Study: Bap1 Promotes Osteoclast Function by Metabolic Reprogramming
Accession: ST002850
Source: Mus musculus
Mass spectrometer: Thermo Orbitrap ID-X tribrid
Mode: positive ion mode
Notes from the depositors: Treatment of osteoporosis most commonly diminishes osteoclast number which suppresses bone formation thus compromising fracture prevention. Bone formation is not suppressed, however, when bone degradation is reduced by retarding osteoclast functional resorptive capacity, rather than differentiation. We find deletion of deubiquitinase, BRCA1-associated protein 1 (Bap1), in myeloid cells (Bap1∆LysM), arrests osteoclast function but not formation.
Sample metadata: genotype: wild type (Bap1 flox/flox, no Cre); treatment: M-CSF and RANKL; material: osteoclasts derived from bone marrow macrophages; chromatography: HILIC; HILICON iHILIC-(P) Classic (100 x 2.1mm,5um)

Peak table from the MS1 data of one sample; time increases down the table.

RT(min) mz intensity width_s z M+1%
4.22 563.355 1.6e4 21 - -
4.22 139.075 1.2e4 33 - -
4.25 468.269 1.5e5 10 2 57
4.25 488.290 1.3e5 12 1 32
4.25 580.291 6.8e4 10 2 68
4.25 573.817 6.7e4 9 2 45
4.25 389.203 6.2e4 10 - -
4.25 258.181 6.1e4 12 - -
4.25 569.268 6.0e4 7 - -
4.25 760.403 5.3e4 7 2 55
4.25 264.119 5.1e4 9 - -
4.25 272.197 5.1e4 7 - -
4.25 348.176 4.8e4 14 - -
4.25 153.041 4.4e4 7 - -
4.25 244.649 4.2e4 12 - -
4.25 213.123 4.1e4 28 - -
4.25 300.290 3.7e4 14 - -
4.25 674.408 3.3e4 9 - -
4.25 344.182 3.2e4 9 - -
4.25 644.325 2.7e4 7 - -
4.25 376.183 2.6e4 19 - -
4.25 244.079 2.5e4 23 - -
4.25 774.436 2.4e4 7 - -
4.25 431.261 2.4e4 19 - -
4.25 827.909 2.3e4 9 - -
4.25 513.303 2.2e4 7 - -
4.25 292.200 1.9e4 17 - -
4.25 502.334 1.8e4 18 - -
4.25 276.076 1.4e4 7 - -
4.25 365.207 1.4e4 34 - -
4.25 489.230 1.4e4 7 - -
4.25 383.218 1.3e4 16 - -
4.27 660.880 1.4e5 9 2 68
4.27 102.055 1.1e5 9 - -
4.27 266.075 9.0e4 12 - -
4.27 515.355 6.8e4 24 - -
4.27 176.093 6.5e4 101 - -
4.27 150.062 6.5e4 7 - -
4.27 387.235 6.1e4 12 - -
4.27 786.435 5.8e4 11 2 63
